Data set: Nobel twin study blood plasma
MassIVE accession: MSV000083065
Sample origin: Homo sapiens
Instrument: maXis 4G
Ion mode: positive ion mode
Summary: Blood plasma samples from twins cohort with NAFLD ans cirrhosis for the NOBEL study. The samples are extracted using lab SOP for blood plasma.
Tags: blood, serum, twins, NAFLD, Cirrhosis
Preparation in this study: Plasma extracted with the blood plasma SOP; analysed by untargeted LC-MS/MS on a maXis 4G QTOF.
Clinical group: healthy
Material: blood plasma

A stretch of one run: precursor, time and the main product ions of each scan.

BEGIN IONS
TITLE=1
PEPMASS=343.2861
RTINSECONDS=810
82.0645 10
86.0928 4
95.0857 3
119.0854 4
125.0017 13
137.0576 3
169.0880 4
184.0742 100
185.0731 4
192.1107 3
202.8663 3
219.0979 3
236.2357 14
256.2668 6
264.2709 43
265.2422 4
265.2710 13
280.9095 5
284.2961 4
341.1479 4
341.2637 5
343.2844 5
END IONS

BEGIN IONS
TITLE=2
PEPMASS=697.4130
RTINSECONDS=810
86.0964 3
124.9995 11
184.0732 100
697.4161 10
END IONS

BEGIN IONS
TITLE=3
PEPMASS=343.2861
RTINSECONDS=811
85.1018 4
86.0569 3
86.0967 4
93.0678 3
109.0927 3
123.0449 5
125.0054 3
137.0564 3
137.1293 4
184.0729 100
185.0784 8
209.0591 3
236.2427 4
256.2647 4
264.2715 58
265.2731 12
267.1580 2
279.9078 4
293.2233 3
341.1588 3
341.2621 3
343.2815 3
END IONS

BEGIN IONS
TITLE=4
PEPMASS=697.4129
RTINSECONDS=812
86.0962 3
124.9994 11
184.0733 100
697.4130 11
END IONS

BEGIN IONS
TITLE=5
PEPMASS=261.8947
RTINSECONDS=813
107.0471 29
113.0611 40
119.0792 28
124.0904 49
149.1308 37
152.9848 27
160.1181 38
161.0833 36
200.0162 38
202.8572 32
203.0520 35
215.8931 100
216.0246 37
217.8857 36
220.8695 21
228.9038 21
230.8810 21
238.8763 44
239.8804 27
256.8871 41
260.1678 35
260.2018 54
END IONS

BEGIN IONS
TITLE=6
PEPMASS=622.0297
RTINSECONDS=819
124.0857 3
186.9630 5
210.9245 3
212.9131 4
228.9107 4
229.9172 3
245.9389 6
246.9212 9
247.9375 9
267.9427 6
269.9370 7
327.9529 4
331.9516 4
415.9653 4
452.3665 13
475.9971 3
538.3029 4
540.0135 7
619.4043 8
620.4389 3
620.4996 4
622.0272 100
END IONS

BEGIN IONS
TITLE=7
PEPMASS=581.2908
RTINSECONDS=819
109.0593 4
133.1011 5
152.0718 5
165.0907 16
177.1700 5
182.0407 5
184.0692 5
213.0169 6
217.1228 5
257.1039 5
296.2668 5
299.2993 5
300.9435 5
306.1462 5
327.3469 5
380.2550 5
452.3619 100
453.3656 48
525.3032 5
556.3965 5
561.5327 6
579.3394 4
END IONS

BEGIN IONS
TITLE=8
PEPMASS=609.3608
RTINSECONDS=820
137.0573 3
199.0578 2
266.2849 4
267.2920 3
282.2832 10
283.2908 4
310.3073 7
327.0752 10
328.0765 3
340.3574 3
439.2005 10
495.2604 6
496.2654 2
551.3308 5
565.5704 15
566.5680 6
588.6065 4
606.6202 7
607.3892 15
607.5791 3
607.6237 7
609.3607 100
END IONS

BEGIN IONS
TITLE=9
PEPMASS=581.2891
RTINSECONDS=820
121.0271 6
150.1024 8
163.1131 6
165.0794 7
180.1023 8
191.0673 7
268.1203 9
272.9816 6
325.1117 7
326.2069 6
355.1677 8
380.9527 9
439.3554 9
452.3639 100
453.3598 32
454.3791 9
503.1160 6
579.2817 15
579.3468 9
579.4204 9
579.5443 7
581.2861 31
END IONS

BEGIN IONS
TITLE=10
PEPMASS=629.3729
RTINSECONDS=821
95.0815 5
114.8931 6
117.0909 7
121.0627 5
128.0741 7
184.0761 9
197.0785 6
199.0902 5
232.8559 5
233.1894 5
235.1301 7
266.2828 12
271.1329 5
277.1490 5
281.1639 6
310.2996 5
369.2977 5
444.7073 5
492.9895 5
521.4941 5
627.3503 9
629.3773 100
END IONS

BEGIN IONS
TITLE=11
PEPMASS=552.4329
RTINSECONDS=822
119.0847 14
133.1032 25
144.0969 18
145.1002 22
157.1002 15
169.1051 22
173.1331 12
175.1517 11
183.1176 15
185.1324 14
187.1466 12
197.1310 12
199.1554 11
221.1313 18
241.1959 14
315.2100 15
460.3664 43
461.3712 32
508.9950 12
550.4190 15
550.6266 48
552.4314 100
END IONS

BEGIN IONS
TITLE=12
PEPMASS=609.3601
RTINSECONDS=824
111.0058 2
124.0848 2
199.0554 3
243.0837 3
244.1074 3
266.2828 13
267.2885 2
282.2795 12
299.3113 4
310.3083 15
311.3117 5
327.3412 5
340.3527 2
359.8063 3
563.5569 2
565.5715 11
566.5704 11
606.6157 6
607.3014 2
607.3593 3
607.6165 5
609.3624 100
END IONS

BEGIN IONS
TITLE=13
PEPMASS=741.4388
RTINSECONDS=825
95.0834 4
137.0600 6
175.1082 3
184.0744 58
185.0713 3
222.2356 3
235.0941 3
238.2495 3
301.0597 3
313.2706 4
314.2778 6
329.1636 3
379.2819 3
385.2642 3
599.5022 22
600.5088 4
601.4932 3
665.6260 3
683.6068 3
738.5375 6
739.5162 3
741.4435 100
END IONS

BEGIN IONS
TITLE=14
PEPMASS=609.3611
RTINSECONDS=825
97.1020 2
158.0801 3
170.0553 2
183.0635 2
193.0869 2
266.2877 11
267.2836 3
271.1526 2
282.2804 12
299.3044 2
310.3124 15
327.3424 3
340.3589 3
537.2515 2
565.5648 7
566.5817 3
567.5986 2
588.6028 3
606.6182 3
607.2819 2
607.6571 3
609.3587 100
END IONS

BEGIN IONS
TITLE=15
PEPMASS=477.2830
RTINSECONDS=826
95.0841 3
99.0786 3
123.0409 3
143.0886 3
149.0941 3
153.0025 3
167.0687 3
171.0045 4
202.1363 3
207.8605 3
213.1153 3
251.0566 3
253.1389 5
265.1701 3
299.1449 3
310.3130 3
335.1537 2
345.1702 3
432.3641 4
462.2746 4
475.2276 5
477.2831 100
END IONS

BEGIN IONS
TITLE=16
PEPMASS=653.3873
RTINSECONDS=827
101.0599 2
153.0536 3
166.0640 2
193.0889 2
211.0991 3
221.0708 3
221.1272 4
243.0804 2
246.1090 3
264.2681 3
284.3011 2
293.1405 3
413.2542 2
462.2885 3
488.0939 2
586.4503 3
589.1049 2
608.4042 3
609.4230 5
632.6443 2
651.3496 3
653.3877 100
END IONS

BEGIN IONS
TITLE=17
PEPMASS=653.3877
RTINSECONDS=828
89.0589 2
137.0597 2
140.0443 2
172.9881 2
177.0012 2
180.0974 2
184.0759 3
209.0838 2
239.1298 2
264.2662 6
288.1282 2
299.2537 2
315.1920 3
375.1710 3
586.4293 3
609.4224 8
610.4272 3
632.6367 3
650.4169 2
651.2197 2
651.3953 3
653.3871 100
END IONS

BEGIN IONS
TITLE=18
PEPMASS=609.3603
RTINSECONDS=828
115.9657 3
140.0427 3
155.0342 2
184.0708 3
199.0575 4
266.2832 9
267.2872 5
279.0919 3
282.2828 6
310.3088 12
324.2969 4
340.3636 3
351.9131 3
375.1612 2
521.3722 3
565.5720 9
566.5611 3
606.6208 5
607.2951 4
607.3463 3
607.3904 2
609.3566 100
END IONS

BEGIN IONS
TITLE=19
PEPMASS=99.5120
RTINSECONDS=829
78.9977 9
82.0658 8
83.0461 9
84.0006 10
88.0043 88
97.0092 100
END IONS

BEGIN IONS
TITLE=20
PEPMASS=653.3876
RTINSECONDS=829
125.0688 2
147.0992 2
184.0788 2
220.1008 2
251.1098 2
264.2728 3
265.2612 2
287.1511 2
309.1409 2
474.3079 2
593.4038 2
597.4937 2
607.3900 2
608.4131 2
609.4276 15
610.4622 2
611.4215 3
632.6316 4
633.6204 3
650.4567 2
651.4485 2
653.3884 100
END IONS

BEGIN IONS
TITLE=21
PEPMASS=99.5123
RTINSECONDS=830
84.9950 11
88.0042 100
89.0049 15
97.0089 51
98.0070 47
END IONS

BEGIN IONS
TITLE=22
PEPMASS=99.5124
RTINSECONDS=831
78.9971 15
79.9943 9
83.9541 8
88.0045 69
88.9996 11
97.0096 100
97.0961 5
98.0039 30
END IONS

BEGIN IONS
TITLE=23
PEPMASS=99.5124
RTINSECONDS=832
78.9962 19
79.9954 17
88.0050 100
89.0031 7
90.9341 6
97.0096 92
98.0092 9
END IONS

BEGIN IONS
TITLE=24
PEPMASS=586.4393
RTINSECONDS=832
109.1085 33
153.0883 21
187.1509 32
263.2560 21
265.1101 21
295.1542 25
299.1385 26
300.1402 22
347.1540 22
385.1714 23
418.2525 45
419.2534 27
462.7230 30
474.3159 40
474.5376 25
475.3170 51
476.3184 22
524.3254 21
530.3804 63
531.3916 37
584.2231 23
586.4465 100
END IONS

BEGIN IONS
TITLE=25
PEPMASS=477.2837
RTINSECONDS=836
80.9476 4
84.0526 3
135.1061 4
137.0564 5
149.0185 3
153.0054 4
160.1155 4
180.0689 4
196.1052 3
207.0972 5
283.0943 3
337.2719 4
343.1664 3
367.1577 5
419.2359 3
420.2580 5
447.1374 3
474.2430 3
475.2032 5
475.2510 3
475.2920 4
477.2819 100
END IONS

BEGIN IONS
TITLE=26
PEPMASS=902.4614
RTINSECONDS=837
104.1077 21
124.9995 10
146.9792 12
184.0716 37
195.0732 8
209.0773 8
265.1142 7
286.9342 7
289.9741 6
305.9805 100
306.9790 10
326.0325 8
335.1840 11
524.3186 8
610.2724 7
617.4447 7
741.4799 6
852.4452 7
879.4589 8
888.4620 7
900.4576 15
902.4565 97
END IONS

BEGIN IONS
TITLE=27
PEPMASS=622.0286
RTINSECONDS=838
104.1084 9
123.0386 4
184.0721 9
227.9293 5
266.2871 4
273.1159 4
289.9484 6
309.9507 6
323.1459 4
331.9535 7
332.9350 4
446.2974 4
455.9798 5
477.9986 7
540.0106 7
541.0104 4
606.6099 6
619.2834 7
619.4197 13
619.5132 7
620.4330 6
622.0280 100
END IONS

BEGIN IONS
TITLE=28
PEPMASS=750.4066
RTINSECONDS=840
86.0969 6
124.9970 6
146.9818 8
184.0738 100
219.0959 9
331.1424 8
364.2578 6
385.2747 25
471.1471 5
487.1834 6
609.5209 12
693.3511 14
694.3611 5
695.3515 6
709.3802 94
710.3810 33
711.3790 56
712.3839 19
725.5448 7
746.6144 11
747.5953 7
748.5314 9
END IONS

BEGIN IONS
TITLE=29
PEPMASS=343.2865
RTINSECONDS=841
89.9115 5
95.0884 5
115.0767 5
123.0449 6
124.9984 10
127.1518 5
162.0623 5
164.1200 4
184.0729 100
185.0823 6
209.0759 5
234.8625 5
236.2337 8
237.1130 7
256.2672 5
264.2253 5
264.2698 48
265.2738 18
280.9086 6
302.9157 4
328.0977 5
341.1714 7
END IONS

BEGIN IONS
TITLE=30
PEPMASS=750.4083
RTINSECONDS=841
107.0853 4
124.9993 4
146.9816 7
184.0732 74
364.2625 9
385.2741 19
386.2744 4
471.1555 6
487.1781 5
607.5060 5
609.5277 5
693.3481 11
694.3561 6
695.3527 6
709.3824 100
710.3826 43
711.3794 52
712.3756 18
713.3805 6
746.6069 7
747.4979 4
747.5854 4
END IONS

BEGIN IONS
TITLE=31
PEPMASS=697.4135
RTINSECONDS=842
124.9999 11
184.0730 100
697.4135 20
END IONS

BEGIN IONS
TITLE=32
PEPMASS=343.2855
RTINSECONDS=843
97.1025 9
113.0609 9
124.9784 10
125.0001 34
139.0711 8
139.9902 11
149.1262 11
183.1050 10
184.0720 100
185.0467 7
193.0739 11
209.0777 9
210.0965 6
261.8949 6
264.2645 47
265.2767 23
267.1306 13
303.9150 11
315.2543 9
341.1778 5
END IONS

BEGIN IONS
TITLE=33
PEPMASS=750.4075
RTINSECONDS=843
124.9981 10
146.9822 4
184.0728 76
185.0756 5
331.1466 5
364.2642 6
385.2718 13
386.2789 5
487.1807 5
607.5024 6
609.5248 11
610.5300 8
693.3420 13
694.3486 8
695.3481 8
709.3824 100
710.3818 27
711.3784 47
712.3845 16
713.3826 5
746.6190 4
748.5349 7
END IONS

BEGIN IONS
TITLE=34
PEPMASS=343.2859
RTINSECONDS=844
80.9509 7
86.0979 8
97.0996 7
109.1004 8
111.0812 8
125.0016 28
174.9579 7
184.0749 87
185.0801 21
197.0774 10
213.0513 7
228.9697 7
236.2440 8
264.2674 100
278.8221 8
279.9065 8
289.1857 9
340.0394 7
341.1567 18
341.1918 8
341.2680 8
343.2870 8
END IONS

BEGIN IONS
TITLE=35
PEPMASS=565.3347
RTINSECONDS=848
97.0639 1
147.0067 1
184.0396 2
209.0754 1
243.0514 1
243.1618 2
250.1851 1
281.2968 5
282.2812 13
287.0158 1
299.3088 2
310.3127 7
311.3170 6
312.3269 1
327.3411 3
371.2458 2
372.2566 2
452.3035 2
453.3241 1
538.9649 2
563.3443 4
565.3350 100
END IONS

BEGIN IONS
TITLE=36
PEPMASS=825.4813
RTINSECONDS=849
86.0976 7
104.1060 5
124.9993 8
146.9836 11
184.0729 100
185.0755 10
206.0583 4
303.9805 3
305.9825 28
502.3452 3
524.3138 6
645.4830 4
646.4827 4
648.4979 3
769.4769 4
808.5870 11
809.5935 6
810.5945 7
821.6273 5
823.5727 4
823.6277 4
825.4760 16
END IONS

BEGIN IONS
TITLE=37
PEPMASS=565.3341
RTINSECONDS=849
101.0615 2
123.0398 3
136.0479 2
143.0021 3
171.0951 2
209.1143 4
275.9709 2
282.2769 14
284.2949 3
299.2976 3
303.1555 2
309.3301 9
310.3121 13
311.3133 8
327.3407 5
357.2099 3
493.2523 3
519.2819 2
519.3123 3
547.8165 2
562.5278 2
565.3349 100
END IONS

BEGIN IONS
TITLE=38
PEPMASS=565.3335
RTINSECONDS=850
139.0784 3
155.0289 4
190.0045 2
209.1448 2
217.1076 2
219.0347 3
251.1251 3
265.0868 2
281.2924 2
282.2486 3
282.2805 15
283.2824 3
309.3280 4
310.3098 14
311.3155 5
315.1348 3
330.8196 2
365.3884 2
525.4125 3
562.3630 3
563.2964 3
565.3338 100
END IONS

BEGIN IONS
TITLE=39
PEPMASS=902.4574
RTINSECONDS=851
86.0942 10
104.1073 11
123.0403 11
137.0640 10
139.0728 8
184.0713 23
246.9058 13
262.9963 9
285.0020 12
303.9860 9
305.9779 86
306.9901 13
347.0156 9
513.2386 10
514.6227 10
546.4800 8
628.2669 8
669.3579 8
747.5160 11
899.4543 10
900.4479 14
902.4606 100
END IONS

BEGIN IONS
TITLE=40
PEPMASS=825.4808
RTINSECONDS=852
86.0955 6
124.9996 14
146.9819 6
148.0038 3
184.0736 100
185.0754 6
246.9018 3
293.9740 3
305.9798 29
623.5107 3
645.4767 6
648.4740 3
757.3967 3
769.4781 3
808.5723 16
809.5992 4
810.6091 6
811.6016 3
822.6178 3
823.5128 4
823.6498 5
825.4849 11
END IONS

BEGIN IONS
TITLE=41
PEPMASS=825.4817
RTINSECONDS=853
86.0971 5
104.1051 5
125.0739 3
146.9837 11
184.0730 100
185.0770 4
269.1417 3
305.9807 23
397.1855 3
645.4808 18
646.4955 4
769.4956 3
808.5859 16
809.5920 6
810.5961 10
811.6132 5
821.6331 5
822.6267 5
823.3674 4
823.5272 3
823.5970 6
825.4835 19
END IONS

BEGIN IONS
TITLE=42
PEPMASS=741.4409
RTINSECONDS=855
95.0825 6
109.1000 3
120.9669 9
165.0518 3
184.0730 26
203.1850 4
267.0771 3
279.2667 8
313.2671 3
341.9876 3
478.2885 4
575.4999 3
598.4785 3
599.4995 3
601.5181 38
602.5177 23
603.5410 4
698.5781 3
703.4612 5
738.5294 9
739.5085 6
741.4390 100
END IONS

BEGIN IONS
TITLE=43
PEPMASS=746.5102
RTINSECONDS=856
85.1009 6
95.0850 9
133.0990 10
164.0081 25
184.0739 37
279.2690 8
361.2729 36
362.2792 6
385.2726 9
390.2791 20
463.2218 6
601.5164 22
602.5248 26
603.5366 6
605.4883 10
609.5231 47
610.5341 12
703.4760 9
704.4726 8
742.4435 12
743.4431 13
746.5071 100
END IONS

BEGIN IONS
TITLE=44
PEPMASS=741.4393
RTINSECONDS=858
107.0832 3
120.9662 10
123.1178 3
125.0014 4
125.0568 3
161.1346 5
164.0091 12
184.0733 28
209.0777 3
221.0820 3
265.2452 3
279.2693 3
313.2750 5
463.2149 4
601.5242 36
602.5202 12
605.4993 5
622.8972 3
704.4711 3
738.4998 6
739.6042 3
741.4384 100
END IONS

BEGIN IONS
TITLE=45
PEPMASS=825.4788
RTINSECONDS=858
86.0965 8
104.1056 8
125.0002 6
146.9806 7
184.0739 100
185.0758 8
195.0999 3
206.0595 3
305.9790 18
306.9782 5
489.2435 3
540.4669 3
619.4141 3
645.4943 4
769.4780 5
770.4781 3
808.5766 10
809.5977 5
810.6040 7
822.5531 5
822.6342 3
823.5339 5
END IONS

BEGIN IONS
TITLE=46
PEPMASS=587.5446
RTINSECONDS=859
123.0789 8
138.0651 13
149.0808 12
179.1055 15
195.1347 9
197.0777 12
211.0914 10
221.0308 10
284.2877 9
310.3109 9
327.1535 11
331.1963 13
355.9366 9
385.2204 12
456.2411 12
520.1069 9
527.3353 12
569.3235 10
585.3425 12
585.4139 11
585.5061 11
587.5488 100
END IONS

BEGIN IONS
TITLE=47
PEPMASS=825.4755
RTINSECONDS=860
86.0950 10
124.9995 9
146.9797 10
184.0747 100
185.0754 7
277.9677 4
294.3138 4
305.9831 23
338.2835 4
395.1707 4
465.2361 4
645.4868 16
646.4837 6
769.4756 5
808.5822 22
809.5829 6
810.5961 14
811.6143 6
822.5802 4
822.6135 5
823.6302 4
825.4772 17
END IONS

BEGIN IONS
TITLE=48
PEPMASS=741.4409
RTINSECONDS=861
81.0708 3
83.0855 3
91.0575 5
109.1030 4
120.9651 6
140.0424 4
164.0094 4
184.0728 49
255.1281 4
306.2821 4
308.2919 3
325.1652 4
373.1985 3
375.1591 4
463.2162 4
601.5175 35
602.5265 25
605.4864 5
693.4702 4
738.5041 5
739.5180 9
741.4398 100
END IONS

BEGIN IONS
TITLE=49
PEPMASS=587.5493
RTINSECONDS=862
93.0210 6
97.0636 8
115.9623 6
123.0381 12
137.0942 7
155.0651 7
163.0712 7
183.1235 7
221.1204 5
237.1019 6
237.1390 6
241.1003 6
310.3165 8
312.1494 8
333.1863 7
341.9415 7
363.2803 6
373.1529 6
504.9917 6
585.2752 7
585.3315 12
587.5552 100
END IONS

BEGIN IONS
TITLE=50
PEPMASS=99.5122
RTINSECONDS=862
78.9997 26
83.9980 15
88.0032 30
89.0027 29
97.0097 100
98.0078 23
END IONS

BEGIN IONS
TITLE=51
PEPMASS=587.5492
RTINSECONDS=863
117.9587 5
151.0742 4
163.9973 5
181.0497 6
195.0574 7
211.0910 5
227.1210 9
249.0582 5
256.9914 6
266.1216 6
267.1242 11
274.1082 5
301.0734 6
312.1259 7
314.1639 5
319.1588 5
389.2779 5
417.0157 6
524.3260 5
585.2886 12
585.4584 5
587.5500 100
END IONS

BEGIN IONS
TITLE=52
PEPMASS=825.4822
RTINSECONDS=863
86.0977 7
125.0000 10
146.9814 12
184.0737 100
185.0746 6
246.9028 3
305.9792 17
306.9835 5
502.3312 3
645.4848 10
768.4783 3
769.4647 7
769.5076 3
770.4871 3
808.5703 7
809.5825 4
810.5963 9
811.6033 6
821.6246 3
823.4858 4
823.6591 4
825.4878 12
END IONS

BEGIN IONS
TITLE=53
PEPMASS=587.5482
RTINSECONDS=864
82.9451 8
99.0319 9
134.9946 9
135.0829 10
177.0903 8
180.0677 8
184.0750 9
208.1068 9
225.0767 12
249.1080 9
253.1074 11
272.1537 8
272.9438 9
274.2705 8
285.2865 13
297.0978 8
299.1160 8
309.1677 9
310.2957 9
463.2737 10
540.0074 14
587.5532 100
END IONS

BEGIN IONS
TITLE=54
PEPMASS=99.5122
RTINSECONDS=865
78.9985 29
84.9944 8
88.0046 41
88.9991 8
96.9781 6
97.0096 100
END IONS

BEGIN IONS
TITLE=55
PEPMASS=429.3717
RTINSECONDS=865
83.0838 8
86.0953 9
119.0870 11
137.0609 14
137.0918 15
138.9688 8
163.1098 23
165.0920 23
169.0876 10
175.1072 19
177.0889 14
193.0034 9
205.1182 11
223.0021 8
229.0124 9
235.1282 8
239.0559 8
373.3214 8
427.2215 18
427.3055 26
427.3437 17
429.3741 100
END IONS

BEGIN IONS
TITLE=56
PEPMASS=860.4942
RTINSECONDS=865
86.0951 32
137.0574 12
146.9810 33
153.0905 11
184.0733 100
185.0699 12
201.9980 11
267.1254 12
310.3062 13
603.5507 11
619.4794 29
620.4799 19
697.4036 11
743.4724 20
745.2704 11
802.5397 42
803.5393 19
856.4151 11
856.5839 19
858.4954 14
858.7345 12
860.4941 38
END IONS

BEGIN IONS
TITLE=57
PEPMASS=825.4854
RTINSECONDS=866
86.0964 4
104.1070 7
125.0014 6
146.9473 3
146.9796 12
163.1489 4
184.0730 100
185.0749 8
257.9648 3
305.9801 29
307.9843 4
645.4913 10
725.5552 3
768.4991 7
769.5005 5
808.5915 7
809.5638 4
809.6249 3
810.5977 7
811.6095 4
823.4945 4
825.4760 20
END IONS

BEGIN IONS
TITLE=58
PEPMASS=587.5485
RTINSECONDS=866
87.0550 9
129.0940 8
166.0657 6
167.0666 7
193.0820 6
197.0639 6
199.0170 6
201.0288 7
202.1654 6
226.1082 8
279.2683 6
326.9616 6
341.1644 7
362.1514 8
367.2049 6
379.2941 7
384.1889 8
392.1967 7
501.5137 6
584.3091 12
585.3503 8
587.5539 100
END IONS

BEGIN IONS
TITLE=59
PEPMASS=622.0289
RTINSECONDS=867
83.0603 8
167.9351 7
211.0908 9
223.0921 12
235.1031 9
250.9761 7
265.2737 9
269.9377 8
285.9505 8
322.1707 10
331.9461 7
332.9432 10
349.1508 8
415.2812 7
473.2457 7
540.0058 13
541.0085 13
604.6002 9
619.3189 8
619.4037 40
620.4138 8
622.0240 100
END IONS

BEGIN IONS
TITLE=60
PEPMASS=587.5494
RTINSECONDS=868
124.0903 11
183.0673 7
197.0311 8
197.0677 7
222.8730 9
240.1252 7
253.1597 8
264.2731 7
269.1264 8
283.2909 14
295.9731 7
308.1587 8
326.1643 7
344.1758 8
345.1545 7
400.2106 8
466.2531 9
499.1638 7
521.9976 9
539.5477 9
583.5831 9
587.5532 100
END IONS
